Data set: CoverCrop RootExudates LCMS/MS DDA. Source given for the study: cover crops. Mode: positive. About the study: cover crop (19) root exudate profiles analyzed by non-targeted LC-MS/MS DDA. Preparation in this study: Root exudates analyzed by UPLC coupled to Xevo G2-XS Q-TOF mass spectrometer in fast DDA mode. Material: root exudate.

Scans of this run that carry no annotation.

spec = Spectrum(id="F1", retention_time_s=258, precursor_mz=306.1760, peakList=[(107.086, 24), (112.112, 30), (119.084, 27), (120.084, 22), (134.094, 25), (135.079, 45), (136.078, 20), (148.115, 27), (164.107, 100), (165.100, 26), (189.099, 23), (207.113, 22), (224.162, 19), (225.130, 40), (228.179, 22), (260.200, 47), (288.196, 62), (289.191, 41)])

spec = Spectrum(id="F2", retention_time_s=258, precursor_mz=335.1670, peakList=[(85.029, 4), (112.117, 3), (130.050, 100), (131.052, 3), (164.110, 3), (191.065, 4), (212.128, 22), (212.136, 9), (213.131, 4), (223.063, 4), (236.098, 3), (247.132, 3), (254.140, 3), (290.216, 3), (299.181, 3), (317.222, 6), (318.164, 3), (318.213, 7)])

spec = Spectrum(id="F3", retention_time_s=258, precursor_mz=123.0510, peakList=[(68.014, 16), (77.039, 72), (79.060, 46), (80.050, 60), (81.056, 26), (82.065, 16), (91.055, 11), (93.057, 15), (94.056, 16), (94.065, 50), (96.082, 20), (103.052, 16), (106.065, 34), (106.069, 11), (107.049, 100), (108.047, 24), (108.054, 27), (109.050, 22)])

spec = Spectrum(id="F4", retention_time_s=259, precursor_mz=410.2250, peakList=[(112.111, 100), (122.101, 42), (123.087, 38), (147.114, 46), (204.144, 35), (214.120, 35), (267.123, 49), (323.190, 72), (364.216, 40), (374.229, 56), (375.277, 39), (392.202, 71), (392.232, 35), (392.247, 51), (392.263, 35), (393.190, 64), (393.243, 59), (393.275, 35)])

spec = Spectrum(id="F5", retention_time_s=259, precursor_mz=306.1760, peakList=[(112.113, 57), (133.104, 42), (134.098, 74), (135.082, 83), (148.111, 47), (164.104, 100), (178.122, 40), (188.105, 41), (207.112, 48), (224.130, 73), (225.120, 65), (225.163, 43), (247.185, 40), (260.204, 90), (288.178, 46), (288.192, 51), (288.202, 65), (289.198, 81)])

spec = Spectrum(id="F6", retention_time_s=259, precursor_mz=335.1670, peakList=[(112.112, 8), (123.080, 8), (124.078, 8), (130.050, 100), (131.058, 5), (164.110, 5), (191.070, 23), (212.130, 30), (213.132, 5), (234.118, 6), (237.002, 4), (247.130, 11), (248.170, 4), (253.164, 7), (254.141, 5), (278.213, 5), (317.227, 9), (318.206, 12)])

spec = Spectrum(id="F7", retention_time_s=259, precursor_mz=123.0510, peakList=[(67.054, 19), (77.038, 50), (77.043, 100), (79.052, 54), (80.049, 97), (80.057, 24), (81.056, 59), (81.064, 19), (94.060, 18), (94.071, 35), (95.074, 18), (103.055, 29), (105.072, 19), (106.065, 64), (107.052, 46), (108.044, 34), (108.055, 57), (108.064, 29)])

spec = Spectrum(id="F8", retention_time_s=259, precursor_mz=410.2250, peakList=[(110.106, 36), (112.106, 44), (112.115, 86), (120.085, 40), (123.083, 100), (125.097, 44), (135.089, 53), (153.056, 33), (184.111, 38), (302.180, 35), (323.178, 40), (392.240, 85), (392.267, 51), (393.130, 39), (393.191, 36), (393.212, 36), (393.234, 40), (393.281, 34)])

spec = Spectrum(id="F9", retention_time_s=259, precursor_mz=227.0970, peakList=[(55.053, 19), (67.055, 32), (79.056, 100), (81.072, 95), (91.054, 59), (93.067, 22), (97.099, 48), (97.108, 20), (103.060, 19), (107.086, 46), (121.087, 19), (123.081, 44), (125.100, 44), (130.080, 18), (132.055, 19), (184.103, 17), (198.102, 19), (209.134, 22)])

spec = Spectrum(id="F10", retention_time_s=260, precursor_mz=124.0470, peakList=[(77.039, 65), (79.055, 66), (80.050, 66), (80.057, 49), (81.054, 30), (81.062, 77), (81.066, 36), (91.053, 29), (91.057, 30), (94.067, 70), (95.065, 27), (96.070, 52), (96.082, 32), (96.089, 28), (108.056, 100), (109.051, 37), (110.062, 30), (122.061, 71)])

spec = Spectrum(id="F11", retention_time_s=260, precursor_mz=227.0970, peakList=[(77.038, 32), (79.053, 45), (81.068, 50), (81.074, 33), (83.085, 32), (91.056, 36), (97.103, 89), (105.075, 35), (107.085, 90), (111.073, 28), (115.054, 34), (117.079, 29), (121.097, 43), (123.082, 100), (125.096, 60), (179.088, 35), (189.076, 28), (212.117, 68)])

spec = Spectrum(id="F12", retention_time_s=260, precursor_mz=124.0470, peakList=[(67.020, 13), (77.037, 100), (79.052, 17), (79.058, 15), (79.062, 13), (80.049, 42), (81.074, 10), (91.053, 22), (94.067, 21), (96.087, 25), (105.052, 10), (105.074, 22), (106.065, 19), (106.071, 20), (108.050, 48), (108.059, 10), (109.051, 26), (122.063, 30)])

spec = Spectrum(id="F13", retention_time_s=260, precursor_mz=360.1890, peakList=[(83.089, 6), (109.066, 7), (112.114, 100), (123.084, 6), (135.086, 7), (138.097, 13), (164.154, 8), (215.120, 7), (231.099, 7), (233.134, 6), (243.109, 8), (259.191, 6), (261.166, 8), (278.123, 7), (278.142, 10), (279.156, 7), (342.214, 13), (343.212, 10)])

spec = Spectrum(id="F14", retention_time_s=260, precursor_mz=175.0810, peakList=[(79.057, 44), (91.056, 88), (105.071, 35), (115.057, 42), (117.071, 43), (119.086, 100), (131.066, 21), (132.073, 21), (132.082, 25), (132.094, 23), (141.071, 53), (142.078, 72), (145.063, 63), (145.076, 28), (159.078, 44), (159.088, 33), (160.075, 26), (160.091, 57)])

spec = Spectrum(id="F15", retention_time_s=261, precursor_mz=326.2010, peakList=[(94.078, 10), (107.084, 13), (109.065, 10), (109.077, 9), (112.113, 100), (123.080, 10), (123.088, 9), (128.083, 9), (148.109, 10), (154.117, 11), (163.112, 9), (186.102, 11), (239.157, 9), (280.227, 13), (281.194, 8), (290.211, 8), (308.214, 11), (308.224, 11)])

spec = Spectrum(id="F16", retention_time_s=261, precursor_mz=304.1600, peakList=[(98.097, 3), (105.070, 2), (107.084, 2), (110.102, 2), (111.045, 1), (112.113, 3), (119.085, 3), (134.095, 1), (148.112, 1), (161.097, 9), (163.110, 2), (199.138, 2), (214.159, 22), (215.165, 4), (216.174, 100), (217.178, 13), (222.150, 3), (259.133, 1)])

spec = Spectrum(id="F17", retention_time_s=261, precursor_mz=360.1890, peakList=[(95.088, 9), (112.113, 100), (113.114, 8), (119.086, 7), (121.097, 12), (123.089, 8), (123.117, 7), (131.093, 8), (167.121, 8), (242.128, 7), (260.137, 10), (278.146, 9), (278.179, 11), (279.147, 9), (289.167, 8), (302.191, 8), (314.208, 8), (342.211, 17)])

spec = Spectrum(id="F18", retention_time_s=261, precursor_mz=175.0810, peakList=[(91.056, 100), (105.066, 33), (105.073, 28), (115.053, 88), (116.062, 35), (117.075, 41), (119.084, 77), (128.063, 34), (129.070, 33), (131.087, 47), (132.080, 33), (133.104, 32), (142.078, 97), (145.063, 75), (145.074, 72), (147.082, 38), (160.080, 30), (160.090, 70)])

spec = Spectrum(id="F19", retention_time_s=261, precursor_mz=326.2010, peakList=[(97.066, 13), (112.112, 100), (123.081, 10), (125.100, 12), (128.105, 8), (134.092, 10), (138.127, 8), (151.100, 12), (153.092, 9), (170.099, 11), (226.148, 8), (227.136, 8), (245.123, 8), (252.173, 8), (272.210, 8), (308.162, 8), (308.220, 29), (309.228, 10)])

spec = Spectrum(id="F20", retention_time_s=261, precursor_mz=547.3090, peakList=[(87.043, 7), (89.056, 25), (89.062, 60), (104.105, 5), (112.115, 9), (131.074, 9), (133.086, 100), (177.102, 9), (177.114, 12), (221.151, 8), (231.107, 4), (279.120, 6), (305.096, 5), (448.254, 5), (486.165, 5), (486.262, 6), (530.271, 6), (530.295, 5)])

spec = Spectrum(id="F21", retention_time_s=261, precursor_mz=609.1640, peakList=[(301.071, 100), (302.075, 12), (463.124, 18), (464.131, 4)])

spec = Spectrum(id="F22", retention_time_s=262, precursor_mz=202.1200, peakList=[(83.087, 11), (91.053, 24), (105.070, 30), (117.069, 14), (119.084, 12), (128.060, 14), (129.072, 30), (131.089, 24), (133.067, 12), (141.071, 12), (142.078, 25), (145.069, 26), (147.085, 19), (159.086, 12), (160.086, 12), (175.080, 24), (176.109, 100), (177.107, 12)])

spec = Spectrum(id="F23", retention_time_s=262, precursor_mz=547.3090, peakList=[(69.039, 5), (87.044, 8), (89.061, 68), (90.065, 7), (99.050, 8), (104.107, 7), (114.101, 5), (133.086, 100), (177.112, 21), (279.122, 6), (288.131, 4), (291.125, 7), (385.974, 5), (436.729, 4), (448.183, 4), (530.263, 5), (530.287, 6), (547.302, 26)])

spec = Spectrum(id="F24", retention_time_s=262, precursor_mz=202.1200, peakList=[(91.053, 16), (119.085, 24), (121.079, 15), (128.061, 38), (129.071, 37), (131.087, 19), (142.075, 21), (143.077, 17), (145.070, 23), (147.087, 15), (157.091, 16), (158.109, 14), (159.081, 16), (159.104, 31), (161.098, 17), (175.077, 15), (176.109, 100), (188.086, 17)])

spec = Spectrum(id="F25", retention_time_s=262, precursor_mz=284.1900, peakList=[(81.067, 4), (81.073, 9), (83.087, 5), (93.069, 10), (103.059, 4), (109.100, 4), (112.114, 7), (121.100, 9), (123.119, 6), (131.086, 11), (138.128, 19), (148.110, 6), (148.120, 4), (166.122, 83), (167.127, 6), (184.133, 100), (185.138, 8), (258.056, 4)])

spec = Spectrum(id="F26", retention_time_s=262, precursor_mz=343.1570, peakList=[(81.071, 6), (107.084, 5), (109.066, 100), (110.067, 6), (111.043, 9), (112.110, 15), (112.117, 21), (113.117, 19), (123.081, 34), (123.087, 13), (137.097, 7), (138.095, 5), (141.092, 6), (169.085, 55), (220.954, 22), (244.134, 6), (262.146, 6), (326.230, 5)])

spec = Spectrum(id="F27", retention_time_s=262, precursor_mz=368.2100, peakList=[(83.086, 26), (112.111, 100), (112.118, 35), (115.074, 29), (121.100, 33), (123.083, 45), (133.098, 26), (147.123, 36), (153.089, 37), (170.123, 33), (177.090, 26), (177.141, 27), (181.124, 27), (190.128, 26), (239.053, 27), (333.222, 34), (350.232, 77), (368.215, 63)])

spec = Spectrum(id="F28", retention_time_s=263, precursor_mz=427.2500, peakList=[(112.116, 31), (114.092, 10), (123.081, 100), (130.056, 7), (145.061, 7), (163.117, 7), (168.136, 9), (181.119, 13), (181.131, 12), (210.112, 35), (212.130, 19), (269.183, 11), (309.219, 75), (310.220, 7), (316.186, 7), (409.210, 7), (409.275, 35), (410.262, 10)])

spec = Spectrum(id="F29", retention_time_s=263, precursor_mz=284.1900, peakList=[(79.056, 3), (81.070, 6), (93.070, 12), (95.084, 6), (107.087, 7), (121.102, 13), (123.116, 6), (131.083, 7), (138.128, 16), (148.112, 12), (149.095, 4), (166.123, 89), (167.107, 4), (167.127, 8), (184.133, 100), (185.132, 4), (185.142, 4), (202.143, 5)])

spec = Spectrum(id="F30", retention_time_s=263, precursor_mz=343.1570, peakList=[(81.072, 10), (83.085, 11), (109.065, 100), (109.075, 16), (111.041, 14), (112.110, 44), (112.118, 31), (113.116, 38), (121.102, 18), (123.082, 38), (134.098, 13), (141.096, 14), (158.084, 12), (169.086, 58), (176.966, 11), (184.076, 10), (219.176, 10), (220.956, 22)])

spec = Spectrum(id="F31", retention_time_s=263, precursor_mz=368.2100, peakList=[(107.085, 14), (109.068, 15), (109.103, 21), (112.113, 100), (121.093, 11), (126.128, 11), (139.074, 10), (150.059, 10), (152.106, 10), (173.098, 11), (180.111, 9), (181.092, 10), (246.152, 10), (309.131, 13), (350.199, 11), (350.230, 26), (351.131, 9), (351.212, 14)])

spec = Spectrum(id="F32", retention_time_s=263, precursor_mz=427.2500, peakList=[(112.113, 16), (121.100, 10), (123.080, 100), (123.089, 34), (124.084, 18), (130.052, 8), (145.070, 7), (162.071, 8), (181.127, 14), (184.132, 9), (198.157, 9), (210.108, 18), (210.116, 51), (212.128, 40), (275.167, 10), (309.218, 75), (310.225, 19), (409.272, 54)])

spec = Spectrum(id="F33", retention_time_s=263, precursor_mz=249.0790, peakList=[(95.063, 4), (95.087, 3), (107.087, 3), (109.076, 30), (121.091, 9), (122.096, 4), (123.093, 6), (134.095, 6), (136.087, 2), (146.102, 4), (149.112, 5), (157.063, 3), (161.111, 3), (167.119, 100), (168.117, 4), (168.125, 8), (175.122, 2), (191.158, 3)])

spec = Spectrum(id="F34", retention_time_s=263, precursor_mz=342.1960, peakList=[(103.055, 2), (109.067, 4), (112.113, 100), (113.116, 6), (116.081, 2), (121.102, 2), (123.080, 4), (161.103, 2), (169.081, 1), (243.127, 1), (244.100, 2), (246.222, 2), (260.177, 2), (261.110, 1), (284.198, 1), (324.206, 3), (324.225, 2), (325.146, 2)])

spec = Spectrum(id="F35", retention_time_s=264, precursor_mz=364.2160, peakList=[(95.087, 27), (97.065, 28), (112.113, 69), (123.079, 40), (130.050, 100), (148.115, 30), (181.090, 34), (190.124, 33), (192.173, 30), (208.096, 28), (212.130, 41), (221.106, 32), (277.158, 29), (282.172, 58), (346.214, 49), (346.240, 48), (347.152, 29), (347.242, 48)])

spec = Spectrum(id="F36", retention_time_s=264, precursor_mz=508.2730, peakList=[(109.071, 27), (135.085, 26), (265.081, 28), (281.189, 27), (297.158, 28), (307.822, 28), (321.186, 31), (337.156, 26), (380.256, 100), (389.198, 36), (396.133, 32), (434.239, 36), (473.299, 30), (485.766, 28), (490.212, 37), (490.265, 30), (490.324, 48), (491.217, 44)])

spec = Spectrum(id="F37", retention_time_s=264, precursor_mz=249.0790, peakList=[(105.072, 2), (107.091, 2), (109.076, 24), (120.088, 2), (121.092, 2), (122.094, 5), (123.095, 4), (136.108, 2), (145.100, 2), (148.110, 2), (149.069, 5), (149.108, 4), (155.093, 2), (159.043, 2), (162.133, 2), (167.118, 100), (168.123, 9), (191.153, 5)])

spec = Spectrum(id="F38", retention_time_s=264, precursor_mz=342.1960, peakList=[(83.086, 2), (100.112, 2), (112.112, 100), (113.111, 2), (113.118, 5), (113.124, 3), (119.086, 2), (123.081, 3), (134.102, 2), (154.125, 3), (190.145, 2), (244.115, 3), (253.188, 2), (262.215, 2), (282.207, 2), (324.223, 4), (324.235, 2), (325.192, 2)])

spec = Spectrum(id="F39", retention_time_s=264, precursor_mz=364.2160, peakList=[(95.088, 33), (112.113, 74), (119.088, 39), (130.051, 38), (165.088, 33), (166.129, 41), (168.136, 36), (184.143, 32), (206.125, 36), (212.130, 100), (235.108, 34), (282.176, 61), (304.195, 41), (328.232, 41), (346.199, 65), (346.227, 39), (346.242, 49), (347.233, 44)])

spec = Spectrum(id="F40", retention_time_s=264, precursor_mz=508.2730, peakList=[(107.049, 39), (123.083, 37), (187.107, 43), (223.186, 38), (232.144, 41), (235.111, 37), (264.073, 41), (266.147, 69), (278.191, 43), (383.183, 60), (427.237, 43), (456.776, 45), (490.283, 100), (491.243, 40), (491.288, 56), (491.309, 73), (491.368, 49), (502.924, 46)])

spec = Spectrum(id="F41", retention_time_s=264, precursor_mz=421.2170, peakList=[(112.112, 3), (126.060, 3), (134.100, 4), (137.093, 3), (223.178, 6), (262.139, 3), (278.153, 35), (278.176, 3), (278.195, 3), (279.163, 5), (294.157, 4), (308.144, 3), (322.145, 35), (324.159, 100), (325.164, 12), (391.249, 3), (404.177, 4), (404.249, 17)])

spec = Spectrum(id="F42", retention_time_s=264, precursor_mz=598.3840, peakList=[(210.147, 45), (210.161, 34), (227.176, 12), (228.159, 11), (336.228, 19), (337.213, 41), (354.236, 24), (354.248, 12), (355.222, 22), (397.278, 13), (436.320, 12), (453.338, 15), (454.331, 38), (471.363, 22), (580.273, 22), (580.405, 100), (581.391, 50), (581.418, 30)])

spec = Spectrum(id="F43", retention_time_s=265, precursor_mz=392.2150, peakList=[(109.064, 18), (112.113, 50), (121.090, 23), (122.097, 20), (123.080, 36), (136.078, 18), (177.136, 19), (178.087, 18), (208.132, 19), (246.116, 22), (294.133, 22), (338.224, 23), (356.219, 52), (374.229, 100), (374.252, 48), (375.241, 29), (375.271, 19), (392.216, 48)])

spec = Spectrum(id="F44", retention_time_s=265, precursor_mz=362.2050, peakList=[(108.083, 51), (112.112, 55), (124.074, 40), (134.094, 61), (191.144, 35), (246.158, 53), (262.148, 65), (263.146, 49), (280.140, 34), (280.154, 59), (280.169, 60), (281.150, 35), (321.141, 62), (326.214, 36), (344.185, 48), (344.224, 100), (344.238, 47), (345.226, 67)])

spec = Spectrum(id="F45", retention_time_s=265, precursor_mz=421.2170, peakList=[(123.081, 3), (137.094, 3), (223.183, 7), (251.130, 3), (278.155, 33), (279.160, 7), (294.151, 11), (306.151, 3), (322.143, 26), (322.156, 5), (323.142, 3), (323.158, 3), (324.159, 100), (325.164, 14), (325.179, 4), (364.219, 3), (403.220, 3), (404.243, 3)])

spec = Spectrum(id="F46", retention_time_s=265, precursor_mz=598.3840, peakList=[(160.081, 25), (210.150, 51), (245.191, 27), (336.223, 37), (337.214, 69), (355.221, 29), (411.143, 24), (454.327, 26), (471.354, 29), (562.396, 41), (563.378, 30), (580.276, 48), (580.411, 100), (581.287, 24), (581.382, 31), (581.403, 51), (581.421, 40), (582.401, 24)])

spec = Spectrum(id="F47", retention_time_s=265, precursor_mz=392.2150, peakList=[(112.110, 78), (112.118, 60), (123.080, 59), (123.087, 42), (161.123, 48), (164.110, 63), (165.106, 55), (176.111, 42), (195.121, 49), (202.131, 54), (248.139, 38), (314.178, 38), (356.222, 57), (374.212, 51), (374.230, 91), (374.249, 74), (375.178, 40), (375.228, 100)])

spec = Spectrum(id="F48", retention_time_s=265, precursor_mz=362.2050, peakList=[(95.087, 25), (109.074, 36), (112.111, 49), (123.093, 35), (148.116, 31), (151.082, 22), (162.129, 30), (204.147, 25), (218.126, 26), (245.168, 29), (280.160, 76), (304.173, 24), (316.194, 26), (316.217, 24), (326.223, 28), (344.200, 41), (344.220, 100), (345.221, 33)])

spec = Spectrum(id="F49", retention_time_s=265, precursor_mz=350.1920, peakList=[(101.061, 5), (109.064, 5), (109.070, 6), (109.103, 16), (112.113, 18), (123.081, 27), (133.106, 5), (135.081, 100), (136.085, 6), (164.110, 6), (169.086, 8), (173.133, 6), (175.112, 16), (193.087, 11), (193.124, 6), (251.170, 6), (332.221, 6), (333.226, 6)])

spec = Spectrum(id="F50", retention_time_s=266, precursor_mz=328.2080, peakList=[(95.089, 22), (104.109, 100), (109.102, 25), (112.111, 75), (112.117, 60), (114.091, 82), (122.108, 24), (125.104, 20), (165.129, 21), (173.108, 20), (175.123, 22), (213.135, 29), (225.143, 23), (252.190, 33), (269.136, 29), (270.209, 49), (271.211, 24), (310.229, 30)])

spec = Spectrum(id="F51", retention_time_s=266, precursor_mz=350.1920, peakList=[(107.092, 11), (112.111, 25), (112.118, 18), (123.082, 41), (124.081, 10), (135.081, 100), (151.111, 16), (160.119, 11), (173.135, 15), (193.083, 21), (249.149, 30), (250.139, 10), (269.146, 11), (314.213, 14), (332.222, 21), (333.142, 13), (333.175, 11), (333.214, 11)])

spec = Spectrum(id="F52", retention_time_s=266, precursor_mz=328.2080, peakList=[(83.084, 26), (104.111, 39), (107.083, 29), (109.101, 25), (112.112, 100), (114.087, 46), (114.096, 48), (158.096, 32), (205.158, 23), (229.099, 27), (243.171, 23), (247.107, 36), (247.158, 32), (252.198, 36), (270.156, 25), (310.187, 24), (310.225, 30), (310.239, 38)])

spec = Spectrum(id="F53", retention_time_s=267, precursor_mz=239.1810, peakList=[(79.055, 12), (83.084, 36), (83.088, 25), (100.112, 85), (100.118, 49), (112.111, 100), (112.119, 50), (119.084, 30), (123.090, 20), (129.073, 11), (133.112, 16), (135.080, 37), (156.089, 12), (157.134, 92), (158.143, 16), (161.088, 12), (191.091, 13), (224.131, 16)])

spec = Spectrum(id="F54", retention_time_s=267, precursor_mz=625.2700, peakList=[(98.060, 3), (120.081, 19), (146.056, 3), (146.064, 5), (149.095, 7), (178.123, 27), (183.164, 3), (206.117, 91), (207.120, 13), (213.122, 4), (221.094, 100), (222.096, 7), (222.106, 4), (351.172, 4), (426.202, 8), (426.224, 5), (427.205, 3), (625.266, 12)])

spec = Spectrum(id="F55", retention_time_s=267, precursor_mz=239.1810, peakList=[(75.057, 25), (83.067, 10), (83.085, 26), (83.091, 14), (91.059, 19), (95.084, 12), (100.112, 82), (100.121, 13), (107.084, 13), (109.066, 17), (112.112, 100), (140.112, 13), (144.080, 11), (157.131, 32), (157.140, 55), (166.120, 12), (209.106, 11), (224.075, 11)])

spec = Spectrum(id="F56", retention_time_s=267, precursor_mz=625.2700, peakList=[(120.058, 4), (120.082, 27), (128.077, 4), (146.062, 4), (178.127, 16), (179.130, 4), (206.118, 70), (207.127, 14), (213.125, 7), (221.094, 100), (222.098, 7), (338.172, 4), (360.675, 5), (426.204, 24), (488.257, 5), (498.211, 4), (515.283, 5), (625.266, 8)])

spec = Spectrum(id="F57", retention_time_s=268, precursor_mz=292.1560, peakList=[(91.055, 23), (109.064, 38), (112.110, 44), (119.091, 25), (131.088, 28), (135.044, 37), (135.088, 40), (147.079, 34), (147.089, 26), (149.094, 56), (164.109, 70), (175.076, 100), (193.053, 41), (193.132, 45), (219.189, 40), (274.180, 29), (274.216, 45), (275.213, 72)])

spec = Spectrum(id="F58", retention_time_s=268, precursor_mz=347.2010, peakList=[(85.030, 4), (102.056, 5), (126.058, 2), (130.050, 100), (131.055, 4), (136.113, 6), (163.125, 3), (206.118, 3), (212.128, 27), (213.133, 4), (247.148, 3), (248.127, 9), (266.143, 3), (266.176, 3), (302.214, 2), (329.224, 2), (330.205, 4), (347.205, 86)])

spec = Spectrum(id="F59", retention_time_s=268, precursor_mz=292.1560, peakList=[(84.043, 17), (91.054, 16), (98.094, 17), (109.065, 23), (111.043, 17), (112.113, 100), (119.088, 23), (135.043, 24), (135.082, 19), (147.081, 34), (149.097, 55), (164.107, 55), (175.075, 75), (193.133, 23), (204.175, 28), (211.148, 17), (274.214, 18), (275.212, 35)])

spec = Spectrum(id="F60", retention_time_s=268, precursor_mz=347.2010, peakList=[(102.057, 5), (105.037, 3), (112.114, 3), (114.061, 3), (126.057, 3), (130.050, 100), (131.050, 3), (131.059, 4), (136.112, 5), (212.129, 34), (247.152, 3), (248.121, 4), (248.136, 11), (265.154, 4), (302.215, 3), (312.196, 3), (330.209, 10), (347.205, 100)])
